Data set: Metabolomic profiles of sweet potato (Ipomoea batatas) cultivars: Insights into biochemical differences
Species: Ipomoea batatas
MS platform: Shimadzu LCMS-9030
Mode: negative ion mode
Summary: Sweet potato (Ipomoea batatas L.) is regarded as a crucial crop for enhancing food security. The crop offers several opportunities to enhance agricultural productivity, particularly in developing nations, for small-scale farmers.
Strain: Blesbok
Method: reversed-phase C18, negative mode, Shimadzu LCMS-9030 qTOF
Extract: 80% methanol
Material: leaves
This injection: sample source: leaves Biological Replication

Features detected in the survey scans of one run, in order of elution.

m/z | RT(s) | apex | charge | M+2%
353.443 | 196 | 9.3e2 | - | -
709.305 | 196 | 1.3e3 | - | -
707.860 | 197 | 1.7e3 | - | -
354.660 | 197 | 1.0e3 | 2 | -
749.156 | 197 | 1.8e3 | - | -
707.763 | 197 | 1.2e3 | - | -
407.008 | 197 | 9.4e2 | - | -
728.175 | 197 | 3.6e3 | - | -
708.459 | 197 | 2.2e3 | - | -
353.760 | 197 | 1.1e3 | - | -
707.555 | 197 | 2.3e3 | - | -
708.407 | 197 | 2.0e3 | - | -
707.910 | 197 | 1.1e3 | - | -
707.821 | 197 | 1.9e3 | - | -
672.170 | 197 | 1.6e3 | - | -
708.479 | 198 | 1.4e3 | - | -
708.128 | 198 | 1.4e3 | - | -
484.104 | 198 | 2.0e3 | - | -
353.558 | 198 | 1.7e3 | - | -
376.074 | 198 | 1.7e3 | - | -
465.073 | 198 | 1.3e3 | - | -
707.713 | 198 | 1.1e3 | - | -
729.340 | 198 | 1.6e3 | - | -
353.637 | 198 | 1.1e3 | - | -
353.734 | 199 | 1.7e3 | - | -
452.006 | 199 | 1.7e3 | - | -
353.650 | 199 | 1.2e3 | - | -
391.045 | 199 | 1.1e3 | - | -
353.222 | 199 | 2.3e3 | - | -
353.828 | 199 | 9.5e2 | - | -
453.013 | 199 | 1.5e3 | - | -
413.045 | 199 | 1.1e3 | - | -
707.926 | 200 | 1.1e3 | - | -
708.337 | 200 | 2.6e3 | - | -
437.043 | 200 | 1.6e3 | - | -
708.009 | 200 | 9.2e2 | - | -
422.079 | 200 | 3.3e3 | - | -
353.588 | 200 | 1.4e3 | - | -
353.679 | 200 | 1.2e3 | - | -
353.365 | 200 | 1.0e3 | - | -
411.047 | 200 | 2.4e3 | - | -
612.167 | 200 | 2.2e3 | - | -
728.155 | 201 | 3.4e3 | - | -
416.084 | 201 | 1.5e3 | - | -
367.104 | 201 | 1.7e3 | - | -
665.174 | 201 | 1.2e3 | - | -
443.058 | 202 | 2.1e3 | - | -
492.152 | 202 | 1.0e3 | - | -
353.484 | 202 | 1.4e3 | - | -
411.128 | 203 | 1.3e3 | - | -
157.050 | 203 | 1.1e3 | - | -
509.131 | 204 | 1.1e3 | - | -
428.092 | 204 | 9.9e2 | - | -
478.157 | 204 | 1.8e3 | - | -
511.147 | 204 | 2.9e3 | 1 | -
423.083 | 204 | 9.1e2 | - | -
604.168 | 205 | 2.1e3 | 1 | -
717.165 | 205 | 1.2e3 | - | -
460.155 | 205 | 1.1e3 | - | -
385.115 | 205 | 3.3e3 | - | -
695.183 | 205 | 2.9e3 | - | -
346.115 | 205 | 1.7e3 | - | -
449.085 | 205 | 9.3e2 | - | -
409.077 | 206 | 1.6e3 | - | -
353.200 | 206 | 1.9e3 | - | -
357.119 | 206 | 1.2e3 | - | -
206.082 | 206 | 1.6e3 | - | -
337.093 | 206 | 1.4e3 | - | -
515.137 | 206 | 1.6e3 | - | -
524.124 | 206 | 9.2e2 | - | -
696.187 | 207 | 1.3e3 | - | -
433.044 | 207 | 1.0e3 | - | -
300.109 | 207 | 1.6e3 | - | -
383.099 | 207 | 1.4e3 | - | -
439.089 | 207 | 1.1e3 | - | -
737.195 | 207 | 1.2e3 | - | -
689.137 | 207 | 1.1e3 | - | -
501.130 | 207 | 1.1e3 | - | -
289.072 | 207 | 1.6e3 | - | -
379.056 | 207 | 1.0e3 | - | -
413.167 | 208 | 1.6e3 | - | -
297.061 | 208 | 1.0e3 | - | -
391.065 | 208 | 9.9e2 | - | -
651.155 | 208 | 1.4e3 | - | -
378.058 | 208 | 1.9e3 | - | -
467.125 | 208 | 1.3e3 | - | -
371.095 | 208 | 1.3e3 | - | -
549.126 | 208 | 1.2e3 | - | -
611.033 | 208 | 1.1e3 | - | -
339.072 | 209 | 9.1e2 | - | -
207.051 | 209 | 1.1e3 | - | -
555.113 | 209 | 1.8e3 | 1 | -
447.188 | 209 | 1.4e3 | - | -
305.175 | 209 | 1.3e3 | - | -
636.139 | 209 | 1.1e3 | - | -
533.256 | 209 | 9.2e2 | - | -
891.221 | 209 | 9.7e2 | - | -
909.229 | 210 | 2.2e3 | - | -
662.131 | 210 | 2.7e3 | - | -
306.155 | 210 | 9.7e2 | - | -
923.230 | 210 | 2.3e3 | 1 | -
515.121 | 210 | 2.1e3 | - | -
533.273 | 210 | 1.3e3 | - | -
902.248 | 210 | 1.3e3 | - | -
353.305 | 210 | 1.0e3 | - | -
625.142 | 211 | 3.6e3 | 1 | -
363.076 | 211 | 1.8e3 | - | -
441.162 | 211 | 1.3e3 | - | -
861.187 | 211 | 1.3e3 | - | -
897.142 | 211 | 1.3e3 | 1 | -
633.130 | 211 | 3.8e3 | 1 | 27
658.157 | 211 | 3.4e3 | - | -
971.247 | 211 | 2.6e3 | - | -
909.219 | 211 | 2.5e3 | 1 | -
306.198 | 211 | 1.1e3 | - | -
901.246 | 211 | 3.5e3 | - | -
647.182 | 211 | 2.0e3 | - | -
903.243 | 211 | 1.1e3 | - | -
703.131 | 211 | 1.2e3 | - | -
353.426 | 211 | 1.0e3 | - | -
745.135 | 211 | 9.4e2 | - | -
598.177 | 211 | 1.6e3 | - | -
931.221 | 211 | 1.6e3 | 1 | 57
952.246 | 211 | 9.6e2 | - | -
731.170 | 212 | 1.7e3 | - | -
972.251 | 212 | 1.3e3 | - | -
949.263 | 212 | 1.2e3 | - | -
306.175 | 212 | 1.1e3 | - | -
353.652 | 212 | 1.1e3 | - | -
354.514 | 212 | 1.0e3 | - | -
979.238 | 212 | 1.6e3 | 1 | -
715.173 | 212 | 1.4e3 | - | -
354.232 | 212 | 1.2e3 | - | -
354.302 | 212 | 1.1e3 | - | -
760.096 | 212 | 1.1e3 | - | -
891.207 | 212 | 9.8e2 | - | -
353.554 | 212 | 9.5e2 | - | -
451.062 | 212 | 3.1e3 | 1 | -
354.208 | 212 | 1.8e3 | 3 | -
354.390 | 212 | 9.2e2 | 2 | -
836.184 | 212 | 3.8e3 | - | -
354.277 | 212 | 1.2e3 | 3 | -
354.433 | 212 | 1.1e3 | - | -
354.411 | 212 | 9.5e2 | - | -
353.482 | 213 | 1.1e3 | - | -
751.148 | 213 | 1.0e3 | - | -
354.366 | 213 | 1.0e3 | - | -
353.387 | 213 | 9.3e2 | - | -
192.059 | 213 | 2.0e3 | - | -
951.244 | 213 | 1.6e3 | - | -
305.175 | 213 | 1.5e3 | - | -
708.310 | 213 | 1.2e3 | - | -
387.131 | 213 | 1.0e3 | - | -
305.005 | 213 | 1.0e3 | - | -
354.324 | 213 | 9.8e2 | 3 | -
708.335 | 213 | 1.0e3 | - | -
335.078 | 213 | 2.8e3 | - | -
739.172 | 214 | 9.8e2 | - | -
763.243 | 214 | 9.4e2 | - | -
515.136 | 214 | 2.9e3 | 1 | -
622.125 | 214 | 1.2e3 | - | -
505.157 | 214 | 1.0e3 | - | -
733.142 | 214 | 2.5e3 | - | -
449.204 | 214 | 1.5e3 | - | -
815.170 | 214 | 1.5e3 | - | -
715.132 | 214 | 2.8e3 | - | -
405.153 | 214 | 1.2e3 | - | -
738.167 | 214 | 1.2e3 | - | -
673.182 | 214 | 3.4e3 | - | -
382.115 | 214 | 2.7e3 | - | -
269.082 | 214 | 2.5e3 | - | -
531.242 | 214 | 1.4e3 | - | -
707.325 | 214 | 1.4e3 | - | -
357.060 | 214 | 1.3e3 | - | -
403.068 | 214 | 1.0e3 | - | -
379.043 | 214 | 9.8e2 | - | -
885.212 | 215 | 3.6e3 | - | -
533.229 | 215 | 2.1e3 | - | -
613.137 | 215 | 1.7e3 | 1 | -
336.109 | 215 | 1.4e3 | - | -
666.147 | 215 | 1.3e3 | - | -
764.238 | 215 | 1.3e3 | - | -
509.132 | 215 | 9.8e2 | - | -
267.066 | 215 | 1.8e3 | - | -
716.136 | 215 | 1.3e3 | - | -
393.039 | 215 | 2.3e3 | 1 | -
674.185 | 215 | 1.4e3 | 1 | -
428.149 | 215 | 1.0e3 | - | -
663.176 | 215 | 3.7e3 | 1 | -
875.207 | 215 | 1.6e3 | 1 | -
455.036 | 215 | 1.0e3 | - | -
447.152 | 216 | 3.4e3 | - | -
407.168 | 216 | 3.1e3 | - | -
886.215 | 216 | 1.8e3 | - | -
359.077 | 216 | 1.6e3 | - | -
425.167 | 216 | 1.2e3 | - | -
907.193 | 216 | 1.0e3 | - | -
527.051 | 216 | 1.6e3 | 1 | -
547.110 | 216 | 1.5e3 | - | -
408.166 | 216 | 1.3e3 | - | -
425.050 | 216 | 9.5e2 | - | -
887.225 | 216 | 3.5e3 | 1 | -
586.134 | 216 | 1.1e3 | 2 | -
353.296 | 216 | 9.1e2 | - | -
665.178 | 216 | 1.8e3 | - | -
825.209 | 216 | 1.5e3 | - | -
373.093 | 216 | 1.4e3 | - | -
274.072 | 216 | 3.1e3 | - | -
705.169 | 217 | 3.7e3 | - | -
826.222 | 217 | 2.2e3 | 1 | -
892.203 | 217 | 2.1e3 | - | -
565.157 | 217 | 1.2e3 | - | -
909.208 | 217 | 1.0e3 | - | -
890.189 | 217 | 9.4e2 | - | -
851.209 | 217 | 3.4e3 | 1 | -
423.131 | 217 | 2.0e3 | - | -
345.098 | 217 | 1.5e3 | - | -
517.144 | 217 | 1.1e3 | - | -
665.146 | 217 | 1.0e3 | - | -
585.631 | 217 | 1.6e3 | - | -
532.235 | 217 | 1.5e3 | - | -
555.112 | 217 | 2.3e3 | - | -
498.604 | 217 | 2.1e3 | - | -
824.205 | 217 | 2.0e3 | - | -
889.186 | 217 | 1.7e3 | - | -
246.077 | 217 | 1.2e3 | - | -
395.038 | 217 | 1.1e3 | - | -
807.186 | 217 | 1.0e3 | - | -
893.209 | 217 | 9.7e2 | - | -
629.154 | 217 | 9.2e2 | - | -
293.086 | 218 | 3.7e3 | 1 | -
191.018 | 218 | 2.2e3 | - | -
377.125 | 218 | 1.2e3 | - | -
769.207 | 218 | 2.2e3 | 1 | -
381.083 | 218 | 1.8e3 | 1 | -
563.089 | 218 | 1.0e3 | - | -
399.130 | 218 | 3.2e3 | 1 | -
703.154 | 218 | 1.8e3 | - | -
471.116 | 218 | 1.6e3 | - | -
745.236 | 218 | 1.6e3 | - | -
137.024 | 218 | 1.5e3 | - | -
438.138 | 218 | 1.4e3 | - | -
925.228 | 218 | 1.4e3 | - | -
517.134 | 218 | 1.2e3 | - | -
643.129 | 218 | 1.2e3 | - | -
435.101 | 218 | 2.7e3 | - | -
383.099 | 218 | 2.0e3 | - | -
609.146 | 218 | 1.8e3 | 1 | -
275.060 | 218 | 1.5e3 | - | -
427.125 | 218 | 1.2e3 | - | -
393.177 | 218 | 1.0e3 | - | -
551.178 | 218 | 2.1e3 | 1 | -
825.218 | 218 | 1.7e3 | - | -
401.144 | 218 | 1.3e3 | - | -
545.149 | 218 | 1.2e3 | - | -
717.144 | 219 | 2.2e3 | 1 | -
351.129 | 219 | 1.6e3 | - | -
339.052 | 219 | 1.2e3 | - | -
999.279 | 219 | 9.6e2 | - | -
455.099 | 219 | 2.7e3 | 1 | -
389.088 | 219 | 2.3e3 | - | -
487.127 | 219 | 1.5e3 | - | -
926.228 | 219 | 9.6e2 | - | -
697.169 | 219 | 3.8e3 | - | -
689.135 | 219 | 1.4e3 | - | -
533.293 | 219 | 1.0e3 | - | -
678.161 | 219 | 9.6e2 | - | -
690.151 | 219 | 9.1e2 | - | -
455.154 | 219 | 2.9e3 | - | -
380.165 | 219 | 2.2e3 | - | -
692.165 | 219 | 2.0e3 | - | -
433.598 | 219 | 1.8e3 | - | -
556.132 | 219 | 1.3e3 | - | -
353.211 | 219 | 9.7e2 | - | -
869.413 | 219 | 9.2e2 | - | -
597.129 | 220 | 2.0e3 | 1 | -
557.061 | 220 | 1.1e3 | - | -
469.155 | 220 | 1.1e3 | - | -
483.116 | 220 | 9.4e2 | - | -
433.098 | 220 | 3.3e3 | - | -
411.134 | 220 | 2.8e3 | 1 | -
341.091 | 220 | 1.6e3 | - | -
967.239 | 220 | 1.4e3 | - | -
529.101 | 220 | 1.3e3 | - | -
523.119 | 220 | 1.9e3 | - | -
965.257 | 220 | 1.1e3 | - | -
530.106 | 220 | 9.6e2 | - | -
919.255 | 220 | 9.5e2 | - | -
353.194 | 220 | 9.5e2 | - | -
691.151 | 220 | 2.2e3 | - | -
872.224 | 220 | 1.4e3 | - | -
319.140 | 220 | 1.1e3 | - | -
593.154 | 220 | 1.1e3 | - | -
532.270 | 221 | 1.3e3 | - | -
473.131 | 221 | 1.1e3 | - | -
692.671 | 221 | 9.8e2 | - | -
403.161 | 221 | 9.6e2 | - | -
727.247 | 221 | 9.5e2 | - | -
531.327 | 221 | 9.3e2 | - | -
838.220 | 221 | 2.9e3 | - | -
643.045 | 221 | 1.2e3 | - | -
543.046 | 221 | 2.7e3 | 1 | -
307.084 | 221 | 1.7e3 | - | -
421.166 | 221 | 1.5e3 | - | -
804.189 | 221 | 1.2e3 | - | -
623.163 | 221 | 1.1e3 | - | -
531.374 | 221 | 9.3e2 | - | -
206.082 | 221 | 2.0e3 | - | -
818.173 | 221 | 1.7e3 | - | -
365.052 | 222 | 2.2e3 | 1 | -
695.313 | 222 | 1.9e3 | - | -
657.187 | 222 | 3.1e3 | 1 | -
899.226 | 222 | 2.0e3 | - | -
676.148 | 222 | 1.1e3 | - | -
281.139 | 222 | 1.1e3 | - | -
883.195 | 222 | 1.0e3 | - | -
841.213 | 222 | 1.0e3 | - | -
857.213 | 222 | 9.7e2 | - | -
521.131 | 222 | 3.0e3 | 1 | -
629.086 | 222 | 2.0e3 | - | -
803.186 | 222 | 1.9e3 | - | -
203.092 | 222 | 1.8e3 | - | -
930.243 | 222 | 1.3e3 | - | -
821.344 | 222 | 1.3e3 | - | -
819.180 | 222 | 1.1e3 | - | -
161.082 | 222 | 3.4e3 | - | -
901.240 | 222 | 1.4e3 | - | -
533.229 | 222 | 1.1e3 | - | -
523.620 | 222 | 9.6e2 | - | -
247.082 | 222 | 9.3e2 | - | -
993.255 | 223 | 1.4e3 | 1 | -
397.115 | 223 | 1.2e3 | - | -
407.110 | 223 | 1.8e3 | - | -
439.083 | 223 | 1.6e3 | - | -
725.173 | 223 | 1.6e3 | - | -
532.243 | 223 | 1.2e3 | - | -
429.177 | 223 | 1.2e3 | - | -
900.231 | 223 | 1.1e3 | - | -
663.122 | 223 | 9.2e2 | - | -
675.184 | 223 | 9.2e2 | - | -
375.131 | 223 | 2.1e3 | 1 | -
661.120 | 223 | 1.7e3 | - | -
839.222 | 223 | 1.7e3 | - | -
547.631 | 223 | 1.1e3 | - | -
929.241 | 223 | 2.1e3 | - | -
509.088 | 223 | 1.8e3 | 1 | -
999.260 | 223 | 1.2e3 | - | -
931.247 | 223 | 1.1e3 | - | -
723.117 | 223 | 9.7e2 | - | -
563.179 | 223 | 9.5e2 | - | -
641.192 | 223 | 9.1e2 | - | -
563.142 | 223 | 3.3e3 | - | -
873.231 | 223 | 2.2e3 | - | -
421.137 | 223 | 1.8e3 | 1 | -
979.236 | 223 | 1.7e3 | 1 | -
963.244 | 223 | 1.3e3 | 1 | -
465.108 | 223 | 9.2e2 | - | -
338.097 | 224 | 2.6e3 | 1 | -
359.078 | 224 | 2.3e3 | - | -
821.332 | 224 | 2.3e3 | - | -
491.120 | 224 | 1.9e3 | 1 | -
294.098 | 224 | 1.4e3 | - | -
873.102 | 224 | 1.2e3 | - | -
999.221 | 224 | 2.8e3 | - | -
317.071 | 224 | 1.6e3 | - | -
978.204 | 224 | 1.3e3 | - | -
587.106 | 224 | 1.2e3 | 1 | -
539.119 | 224 | 1.0e3 | - | -
585.183 | 224 | 1.0e3 | - | -
773.687 | 224 | 9.9e2 | - | -
345.099 | 224 | 9.8e2 | - | -
666.647 | 224 | 1.5e3 | 2 | -
465.118 | 224 | 1.4e3 | - | -
522.113 | 224 | 1.3e3 | - | -
659.127 | 224 | 1.0e3 | - | -
488.097 | 224 | 1.0e3 | - | -
902.244 | 224 | 9.7e2 | - | -
733.239 | 224 | 9.2e2 | - | -
709.144 | 224 | 1.7e3 | 1 | -
457.137 | 224 | 1.1e3 | - | -
469.138 | 224 | 1.1e3 | - | -
425.146 | 224 | 9.6e2 | - | -
549.130 | 224 | 9.4e2 | - | -
441.141 | 224 | 2.7e3 | - | -
977.203 | 224 | 2.4e3 | - | -
524.126 | 224 | 1.8e3 | - | -
564.142 | 224 | 1.4e3 | - | -
499.107 | 224 | 1.4e3 | 2 | -
432.197 | 224 | 1.3e3 | - | -
463.131 | 224 | 1.3e3 | - | -
690.146 | 224 | 1.0e3 | - | -
635.163 | 225 | 3.0e3 | 1 | -
526.117 | 225 | 2.2e3 | 2 | -
821.347 | 225 | 1.9e3 | - | -
625.272 | 225 | 1.5e3 | - | -
668.157 | 225 | 1.3e3 | - | -
530.126 | 225 | 1.2e3 | - | -
391.070 | 225 | 1.2e3 | - | -
698.171 | 225 | 1.1e3 | - | -
604.133 | 225 | 1.1e3 | - | -
